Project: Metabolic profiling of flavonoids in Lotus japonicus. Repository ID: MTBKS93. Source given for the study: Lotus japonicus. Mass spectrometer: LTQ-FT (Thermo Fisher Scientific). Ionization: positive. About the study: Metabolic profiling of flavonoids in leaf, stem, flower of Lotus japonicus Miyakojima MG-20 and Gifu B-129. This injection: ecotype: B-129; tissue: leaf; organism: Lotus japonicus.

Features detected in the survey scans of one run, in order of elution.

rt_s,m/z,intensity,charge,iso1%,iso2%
1804,1101.3157,1.0e4,1,78,-
1804,278.6000,8.1e3,2,26,-
1804,578.1180,7.7e3,1,35,-
1805,433.1128,2.6e4,1,24,-
1805,845.2340,2.4e4,1,36,11
1806,271.1878,2.3e4,1,12,-
1806,308.0004,2.0e4,-,-,-
1807,249.2059,1.8e4,-,-,-
1808,309.9975,1.9e4,-,-,-
1811,892.2835,2.5e4,1,39,14
1811,235.1803,2.1e4,-,-,-
1812,379.0998,2.7e4,-,-,-
1812,271.1878,2.5e4,1,13,-
1812,435.1465,1.7e4,2,47,-
1812,290.1040,7.7e3,3,47,-
1813,735.2102,1.9e4,1,39,-
1815,308.0004,1.7e4,1,16,-
1818,473.2645,8.8e3,-,-,-
1819,1065.3070,1.2e4,1,54,19
1821,235.1803,2.1e4,-,-,-
1821,308.0004,1.6e4,-,-,-
1821,1101.3156,1.4e4,1,60,29
1821,643.1110,1.0e4,1,31,50
1822,635.1168,1.6e4,1,34,-
1822,578.1179,1.4e4,1,25,-
1822,278.5991,1.1e4,2,25,-
1823,1117.2801,7.5e3,1,42,-
1824,587.2080,8.7e3,1,31,-
1824,550.2539,8.3e3,1,31,-
1827,510.2543,1.1e4,1,24,-
1828,528.2774,8.3e3,-,-,-
1829,433.1128,1.3e4,-,-,-
1829,421.6281,1.1e4,2,34,-
1829,432.6190,8.0e3,2,40,-
1833,662.8573,1.7e4,-,-,-
1833,662.6063,1.2e4,2,107,-
1834,942.3227,2.4e4,1,54,17
1834,235.1803,2.1e4,1,11,-
1834,271.1878,2.1e4,-,-,-
1834,700.2805,1.5e4,1,28,-
1834,865.2000,1.3e4,1,30,-
1836,304.6406,9.6e3,-,-,-
1836,379.0997,8.1e3,-,-,-
1838,663.3584,1.0e4,-,-,-
1839,308.0005,1.9e4,-,-,-
1840,249.2059,1.7e4,-,-,-
1840,818.2704,1.3e4,1,30,-
1841,823.2260,7.8e3,1,47,-
1842,862.2392,1.5e4,1,36,-
1842,465.1616,9.1e3,-,-,-
1845,651.2492,2.2e4,-,-,-
1845,436.6334,1.8e4,1,11,-
1846,309.9975,1.8e4,-,-,-
1846,436.6282,8.7e3,2,85,-
1846,405.2078,8.2e3,-,-,-
1846,447.6243,8.1e3,2,55,-
1848,587.2080,1.3e4,1,25,-
1850,795.4185,2.0e4,1,61,-
1851,954.7014,1.8e4,-,-,-
1851,588.1923,1.7e4,1,21,-
1851,610.1741,1.0e4,1,28,-
1852,682.7912,1.9e4,-,-,-
1852,597.5676,9.1e3,-,-,-
1853,375.1260,2.0e4,-,-,-
1853,870.2655,9.5e3,1,49,-
1853,892.2475,8.3e3,1,42,-
1854,796.2541,1.9e4,-,-,-
1854,788.2450,1.3e4,-,-,-
1855,597.3172,2.8e4,-,-,-
1855,370.1707,2.1e4,-,-,-
1855,309.9975,1.9e4,-,-,-
1855,954.9020,1.3e4,-,-,-
1855,422.2384,1.0e4,-,-,-
1855,551.3513,8.9e3,2,43,-
1856,596.8158,1.2e4,-,-,-
1857,540.6122,1.9e4,3,81,-
1857,954.5007,1.2e4,-,-,-
1858,609.1796,1.2e4,-,-,-
1858,955.1022,1.1e4,-,-,-
1859,235.1803,2.4e4,1,19,-
1859,710.2075,1.4e4,3,97,-
1859,608.8930,1.1e4,-,-,-
1860,710.3746,1.2e4,-,-,-
1860,757.2183,8.7e3,-,-,-
1860,433.1055,8.2e3,-,-,-
1861,271.1878,2.1e4,-,-,-
1861,1343.3471,1.6e4,1,73,38
1861,617.1473,1.4e4,-,-,-
1861,857.2340,1.3e4,1,50,-
1861,411.5805,1.2e4,-,-,-
1861,829.2392,1.2e4,-,-,-
1861,609.0363,7.8e3,-,-,-
1862,297.5833,2.0e4,2,31,-
1862,424.1076,1.9e4,-,-,-
1862,573.2289,1.4e4,-,-,-
1862,577.1857,1.1e4,2,52,-
1862,445.2656,1.1e4,-,-,-
1862,750.1730,1.0e4,-,-,-
1862,811.1602,9.3e3,-,-,-
1862,812.9901,9.0e3,1,46,-
